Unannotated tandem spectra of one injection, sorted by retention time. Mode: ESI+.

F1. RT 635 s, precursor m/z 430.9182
158.9650;100%
226.9512;19%
159.9690;18%
300.9019;14%
316.2129;14%
275.1672;13%
179.0676;13%
160.9648;12%
362.2744;12%
428.3618;12%
361.2372;11%
385.1949;11%
295.0822;11%
429.3270;11%

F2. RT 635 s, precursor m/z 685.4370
685.4374;100%
366.9181;29%
295.1560;28%
230.9373;27%
123.0424;21%
137.0613;20%
150.1256;19%
226.1536;19%
293.1435;19%
135.0024;19%
477.2275;18%
349.1785;18%
253.1030;18%
362.9300;18%

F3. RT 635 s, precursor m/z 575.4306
575.4301;100%
572.5105;35%
573.4304;33%
463.3125;28%
573.5000;27%
237.1177;26%
237.0718;23%
557.4761;23%
149.0875;23%
195.1066;22%
573.4604;22%
347.1843;22%
376.1978;22%
209.0806;22%

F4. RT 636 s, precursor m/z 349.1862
349.1888;100%
278.1298;20%
211.1356;14%
291.2316;13%
273.1143;13%
290.1526;13%
280.1215;12%
321.2190;11%
347.3326;7%
347.2473;5%

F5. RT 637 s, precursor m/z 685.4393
685.4374;100%
366.9181;34%
221.1179;28%
422.8150;27%
158.9659;26%
503.7995;26%
401.1687;25%
443.2098;24%
243.9513;24%
271.1149;24%
90.9754;23%
316.1633;23%
479.2557;22%
200.9548;22%

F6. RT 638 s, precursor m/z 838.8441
362.9289;100%
430.9192;85%
226.9521;66%
498.9134;38%
294.9431;26%
563.2309;19%
648.5593;18%
431.9163;18%
499.9029;14%
708.7668;14%
363.9354;14%
312.1561;13%
211.0547;13%
432.9246;12%

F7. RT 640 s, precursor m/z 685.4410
685.4398;100%
226.9519;62%
683.4304;33%
383.3127;30%
325.1726;28%
528.2516;28%
412.3106;27%
365.1666;25%
415.0551;25%
200.9492;25%
601.5499;23%
158.9637;23%
643.4197;22%
209.0701;21%

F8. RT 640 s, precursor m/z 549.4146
549.4211;100%
155.1427;98%
355.2930;89%
481.2532;84%
377.2654;73%
276.8733;68%
268.2617;66%
127.1121;61%
405.2008;60%
193.0859;59%
208.9407;57%
153.0601;56%
272.1284;56%
313.1907;54%

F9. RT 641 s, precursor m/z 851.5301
226.9512;100%
158.9652;80%
648.5463;38%
647.5643;28%
227.9589;25%
184.0752;24%
742.8350;19%
363.2523;19%
302.1910;15%
403.2122;15%
849.7808;15%
514.9523;14%
126.1256;14%
378.9241;14%

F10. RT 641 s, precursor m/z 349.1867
349.1859;100%
302.1495;35%
129.9902;23%
347.3379;19%
262.2942;5%

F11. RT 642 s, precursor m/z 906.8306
430.9186;100%
362.9302;74%
498.9054;44%
226.9509;41%
566.8917;29%
432.9283;20%
836.6507;20%
836.7083;20%
471.8603;19%
624.8577;19%
904.5140;19%
147.0798;18%
492.2345;18%
636.8162;18%

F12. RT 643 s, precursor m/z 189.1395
134.0986;100%
135.0990;36%
115.0571;25%
159.0967;24%
149.1189;21%
148.1121;18%
150.1196;17%
144.0687;16%
160.1125;16%
136.1378;14%
175.1386;14%
106.0582;13%
173.1008;12%
136.1634;12%

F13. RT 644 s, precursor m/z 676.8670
200.9523;100%
226.9548;61%
336.9313;56%
265.9631;28%
153.0576;22%
368.9911;22%
267.9684;19%
270.9769;17%
472.9157;17%
129.9948;17%
135.0019;17%
220.1542;16%
674.4250;16%
157.1048;15%

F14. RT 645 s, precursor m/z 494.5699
494.5679;100%
147.0774;7%
330.8857;7%
438.2421;7%
222.1104;7%
270.3192;7%
133.0669;7%
380.8753;6%
158.9636;6%
242.2869;6%
226.9504;6%
271.3280;6%
270.2603;5%
288.1018;5%

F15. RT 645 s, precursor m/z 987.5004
226.9548;100%
294.9440;30%
362.9276;27%
158.9662;18%
634.8741;10%
332.0162;9%
498.9111;9%
596.3140;8%
647.6650;8%
227.9548;8%
843.2434;8%
363.2903;7%
492.9147;7%
652.9177;7%

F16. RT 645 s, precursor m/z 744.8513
200.9529;100%
336.9298;94%
404.9180;72%
226.9492;54%
184.0754;48%
158.9694;37%
270.9897;34%
302.9768;34%
355.9535;33%
243.9544;32%
443.2433;32%
198.9595;31%
513.8419;30%
466.8502;30%

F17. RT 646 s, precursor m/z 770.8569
226.9516;100%
362.9310;84%
430.9211;46%
294.9405;42%
184.0731;26%
647.5663;21%
295.0548;18%
146.9857;17%
164.0101;17%
711.5193;17%
540.7944;15%
638.8972;15%
683.7656;14%
451.8787;14%

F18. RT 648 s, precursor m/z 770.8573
226.9532;100%
184.0755;68%
362.9280;62%
430.9193;38%
158.9645;30%
431.9157;23%
294.9378;22%
585.5208;22%
596.8099;20%
149.0244;18%
498.9245;17%
379.2768;17%
568.8250;17%
436.9307;16%

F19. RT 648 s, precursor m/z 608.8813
200.9550;100%
283.2618;56%
226.9548;56%
336.9307;48%
135.0062;27%
339.2939;25%
349.1190;25%
265.9735;24%
139.1100;23%
267.2749;23%
228.9666;22%
270.9814;22%
267.0537;22%
185.1141;20%

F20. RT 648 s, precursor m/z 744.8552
226.9521;100%
336.9275;85%
200.9524;70%
184.0770;67%
270.9785;65%
265.9635;49%
362.9259;35%
401.9420;30%
164.0014;29%
137.0566;29%
271.9873;29%
129.9879;26%
469.9514;25%
472.9331;25%

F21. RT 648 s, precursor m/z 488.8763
158.9655;100%
487.3594;73%
216.9281;57%
90.9811;53%
331.2732;45%
62.8946;45%
181.0801;45%
197.9726;43%
185.1574;39%
130.9883;38%
446.4419;38%
135.0034;37%
443.3439;37%
319.1287;35%

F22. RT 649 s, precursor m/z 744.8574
404.9197;100%
401.9449;79%
265.9653;66%
472.9003;55%
541.9058;55%
226.9534;49%
336.9335;47%
742.6344;47%
362.9288;42%
469.9252;41%
243.9451;35%
268.9760;35%
398.1926;35%
381.3105;33%

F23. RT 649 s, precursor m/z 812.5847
150.1281;100%
540.8925;46%
472.9144;26%
184.0762;22%
810.6028;22%
401.9464;21%
608.8769;19%
226.9526;19%
265.9601;18%
476.3801;15%
134.0974;13%
673.8907;12%
647.5798;12%
734.3355;12%

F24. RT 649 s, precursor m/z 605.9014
336.9334;100%
226.9545;65%
404.9200;61%
200.9500;38%
479.2688;31%
266.9670;28%
265.9627;27%
357.0996;26%
405.9183;26%
268.9414;26%
401.9351;25%
603.4171;24%
245.0779;24%
333.2648;23%

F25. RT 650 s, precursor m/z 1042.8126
430.9257;100%
362.9259;94%
226.9576;83%
647.5756;68%
647.5626;66%
634.8849;64%
702.8591;58%
854.2480;56%
419.1196;53%
384.1722;52%
706.8289;50%
352.9090;49%
851.7719;49%
868.1892;47%

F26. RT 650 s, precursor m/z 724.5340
337.2733;100%
685.4401;98%
339.2935;72%
226.9508;59%
724.5234;59%
664.4561;58%
120.9694;56%
129.9902;56%
228.9697;54%
681.5141;54%
164.0677;52%
681.4807;51%
146.9833;49%
686.4469;49%

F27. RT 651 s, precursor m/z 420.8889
158.9677;100%
419.2824;77%
216.9257;56%
353.2617;36%
217.0824;36%
275.2002;34%
151.1358;32%
308.9068;31%
218.9193;29%
228.9606;27%
362.3047;27%
263.1232;27%
321.1548;27%
381.3221;26%

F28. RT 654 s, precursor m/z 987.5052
226.9531;100%
362.9264;29%
747.2653;16%
180.9328;16%
647.5602;16%
723.3320;13%
287.1129;13%
582.8757;12%
625.8351;12%
489.9102;12%
227.9529;11%
199.9911;11%
648.5603;11%
715.1391;11%

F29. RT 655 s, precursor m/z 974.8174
430.9174;100%
226.9531;86%
498.8974;70%
566.8980;64%
362.9294;54%
634.8824;48%
179.0664;28%
173.0772;27%
769.2571;22%
683.8488;22%
750.7894;21%
227.0943;20%
294.9342;20%
777.5591;20%

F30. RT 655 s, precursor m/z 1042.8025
566.8892;100%
226.9505;70%
362.9280;54%
634.8929;52%
702.8597;47%
498.9147;40%
975.6014;38%
200.9509;35%
848.2847;35%
216.9267;34%
430.9087;33%
760.7800;33%
771.8289;32%
404.9164;31%

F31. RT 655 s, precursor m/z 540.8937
200.9518;100%
135.0039;89%
129.9884;32%
197.9782;29%
496.5268;28%
282.2707;27%
375.2681;26%
131.9947;26%
473.1928;26%
520.5541;23%
158.9627;23%
538.3350;23%
226.9500;21%
493.5601;21%

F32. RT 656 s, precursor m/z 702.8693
226.9530;100%
362.9343;39%
294.9393;16%
339.2910;15%
158.9646;10%
184.0740;10%
227.9546;9%
363.9330;7%
357.1485;7%
430.9170;7%
364.2614;7%
496.5933;6%
544.8934;6%
340.3028;5%

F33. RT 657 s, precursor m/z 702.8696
226.9535;100%
339.2937;41%
362.9300;29%
184.0729;14%
294.9448;12%
227.9574;11%
158.9655;10%
340.2951;10%
430.9188;7%
561.5270;6%
149.1337;6%
265.9718;5%
309.9903;5%
328.8966;5%

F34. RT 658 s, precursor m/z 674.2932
226.9528;100%
200.9540;50%
158.9620;36%
336.9309;34%
265.9663;30%
466.8753;24%
404.9196;23%
609.3558;22%
401.9398;22%
129.9846;21%
405.9183;21%
135.0093;20%
232.9135;19%
337.9535;19%

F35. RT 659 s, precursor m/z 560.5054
560.5082;100%
420.8542;8%
330.8831;8%
332.8762;7%
218.9216;7%
158.9662;7%
136.1146;6%
487.4158;6%
513.4135;6%
393.1886;6%
336.9288;5%
135.0024;5%
495.2726;5%
162.9403;5%

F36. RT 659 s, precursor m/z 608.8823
200.9556;100%
226.9533;68%
158.9644;59%
270.9840;47%
135.0038;43%
336.9288;38%
132.9912;29%
327.3474;29%
267.2717;28%
310.3093;27%
283.2665;24%
136.1123;24%
201.9605;24%
564.6107;24%

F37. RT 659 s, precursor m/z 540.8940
264.2712;100%
265.2718;69%
200.9538;66%
282.2813;30%
129.9875;29%
253.2771;23%
187.1423;18%
254.2852;18%
492.5586;16%
177.0905;14%
135.0061;14%
265.9693;14%
149.1288;14%
162.0499;14%

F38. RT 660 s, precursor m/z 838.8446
430.9171;100%
226.9526;84%
362.9311;76%
498.9036;44%
294.9393;33%
499.9118;20%
363.9202;20%
560.5063;19%
772.5482;19%
566.9097;18%
227.9504;17%
343.1761;16%
481.9564;14%
634.8190;13%

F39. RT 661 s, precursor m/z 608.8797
200.9560;100%
135.0039;23%
158.9607;23%
226.9544;20%
265.9642;19%
255.2288;18%
270.9867;16%
336.9383;15%
328.3564;14%
524.8676;14%
130.0152;13%
304.9825;13%
271.9939;12%
298.9201;12%

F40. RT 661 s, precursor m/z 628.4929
560.5066;100%
561.5015;55%
226.9489;37%
217.0909;23%
200.9464;21%
148.9831;20%
197.9810;19%
474.8957;18%
314.2729;18%
626.6505;18%
354.9029;17%
158.9675;17%
277.1747;16%
109.1008;16%

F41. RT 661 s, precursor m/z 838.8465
430.9196;100%
362.9288;89%
226.9511;86%
294.9428;37%
498.9113;31%
158.9652;28%
227.9619;18%
184.0828;17%
200.9605;17%
621.7691;17%
603.4160;16%
415.1930;16%
566.8869;15%
406.3113;14%

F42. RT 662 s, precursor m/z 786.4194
184.0747;100%
226.9533;47%
362.9300;40%
378.9148;40%
786.4225;38%
404.9205;35%
647.5577;27%
430.9253;22%
648.5612;20%
207.9953;20%
379.9150;19%
185.0843;18%
494.5747;17%
571.8716;17%

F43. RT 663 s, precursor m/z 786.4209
184.0749;100%
226.9533;97%
786.4181;42%
379.9232;41%
158.9634;39%
362.9335;39%
378.9144;36%
375.9341;32%
647.5692;29%
534.8925;28%
466.8748;26%
666.9003;26%
198.9567;25%
185.0797;22%

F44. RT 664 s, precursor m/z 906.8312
226.9546;100%
362.9311;75%
430.9184;70%
498.9017;35%
634.8709;28%
294.9413;28%
452.8819;24%
226.9924;22%
567.8665;21%
806.7977;21%
283.0302;20%
589.8292;20%
682.8187;20%
566.9033;19%

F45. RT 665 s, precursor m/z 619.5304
619.5303;100%
617.1365;22%
226.9529;22%
337.9169;16%
335.2661;15%
491.3032;15%
480.9128;13%
334.8945;13%
498.8578;13%
336.9255;12%
378.9009;12%
324.3907;12%
400.9017;12%
250.1481;11%

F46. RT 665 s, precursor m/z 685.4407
619.5332;100%
226.9507;40%
685.4427;35%
620.5397;28%
135.0024;16%
216.9794;16%
158.9629;16%
683.4741;16%
400.8937;16%
447.9149;15%
271.1248;14%
298.9477;14%
621.4714;14%
615.1774;13%

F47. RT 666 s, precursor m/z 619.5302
619.5320;100%
226.9501;27%
158.9611;27%
335.1896;17%
140.9682;17%
584.3896;15%
434.8932;14%
287.0657;14%
617.4603;14%
203.0622;13%
282.9800;13%
162.9429;13%
417.8615;12%
420.8652;12%

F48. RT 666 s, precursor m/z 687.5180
619.5292;100%
685.4354;67%
620.5366;63%
226.9545;39%
158.9660;28%
472.9114;23%
622.5584;19%
362.9266;17%
446.9088;15%
227.9619;15%
391.9071;15%
627.5988;15%
241.0041;14%
294.9386;14%

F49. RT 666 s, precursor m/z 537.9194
200.9541;100%
129.9868;40%
226.9531;35%
265.9605;28%
130.9928;25%
398.8777;24%
494.5199;23%
277.0555;23%
519.5510;23%
197.9768;23%
535.3654;23%
310.9442;22%
159.0616;22%
495.1796;22%

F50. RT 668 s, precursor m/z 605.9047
200.9527;100%
226.9551;80%
265.9638;35%
336.9335;22%
333.9337;19%
132.9843;16%
191.1054;16%
227.9529;16%
420.8326;16%
484.8137;16%
161.0229;16%
288.8861;16%
345.1582;16%
284.2973;16%

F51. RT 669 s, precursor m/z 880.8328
404.9284;100%
469.9391;89%
472.9081;84%
336.9291;77%
184.0744;65%
226.9570;63%
430.9107;60%
158.9673;54%
494.5712;48%
362.9237;47%
713.2988;46%
747.5303;46%
610.8649;43%
745.2863;42%

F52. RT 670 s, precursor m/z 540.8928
200.9542;100%
538.5936;39%
129.9857;25%
494.5258;23%
254.2898;18%
319.1820;17%
540.8916;17%
226.9514;16%
243.9327;16%
258.9431;15%
132.9843;15%
221.9710;14%
493.5604;13%
331.1899;13%

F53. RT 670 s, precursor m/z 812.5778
150.1287;100%
200.9529;37%
184.0759;32%
336.9290;25%
430.9208;21%
226.9528;19%
472.8969;18%
270.9821;17%
57.0473;17%
406.9301;17%
558.1765;16%
265.9660;15%
208.0051;15%
227.9576;14%

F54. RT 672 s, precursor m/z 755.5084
685.4538;100%
226.9547;79%
620.5359;73%
753.5884;56%
752.5754;55%
605.8138;46%
619.5317;41%
345.9949;37%
441.2386;37%
399.1184;36%
686.4445;35%
422.9010;35%
712.4118;34%
712.8418;34%

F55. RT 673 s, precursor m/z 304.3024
212.2383;100%
304.3051;71%
290.1628;61%
91.0513;36%
177.8832;20%

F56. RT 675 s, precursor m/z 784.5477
122.0966;100%
124.0862;18%
184.0786;17%
226.9532;12%
663.4551;12%
607.3974;11%
447.9043;8%
455.2908;8%
608.3972;8%
495.2637;7%
118.1301;7%
375.9451;7%
648.5871;7%
459.2529;7%

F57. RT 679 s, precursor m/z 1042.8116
566.8950;100%
770.8613;99%
430.9173;92%
634.8721;85%
702.8680;69%
498.9053;66%
226.9501;62%
702.8567;54%
771.8452;46%
158.9762;45%
608.8989;42%
381.1783;42%
362.9274;41%
934.6830;40%

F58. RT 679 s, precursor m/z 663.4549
226.9519;100%
495.2696;82%
661.4975;63%
435.9204;62%
257.1209;59%
434.8882;58%
336.9225;56%
600.8326;56%
337.1052;55%
389.9474;54%
135.0001;52%
551.3458;51%
284.9016;50%
216.9248;49%

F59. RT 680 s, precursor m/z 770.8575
226.9527;100%
362.9324;40%
430.9171;35%
294.9411;16%
158.9639;11%
160.9799;9%
768.4900;9%
227.9568;8%
184.0759;7%
368.8764;7%
420.8880;7%
228.9486;7%
295.9511;6%
164.0087;6%

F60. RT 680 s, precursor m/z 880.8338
217.1053;100%
226.9527;68%
336.9356;47%
200.9533;46%
404.9205;42%
430.9193;39%
158.9678;36%
472.9036;34%
746.5271;32%
184.0731;29%
218.1125;27%
542.9394;27%
197.9754;25%
265.9615;25%

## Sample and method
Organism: Homo sapiens
MS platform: maXis
Study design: Longitudinal sputum samples from a single cystic fibrosis patient over about four years, covering four pulmonary exacerbation events. The study asks whether lipids and other metabolites track exacerbation, treatment and stable states in this individual.
Extract: ethyl acetate then methanol
Material: sputum
Clinical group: cystic fibrosis
Method: maXis qTOF, positive mode
Dataset: 4y longitudinal
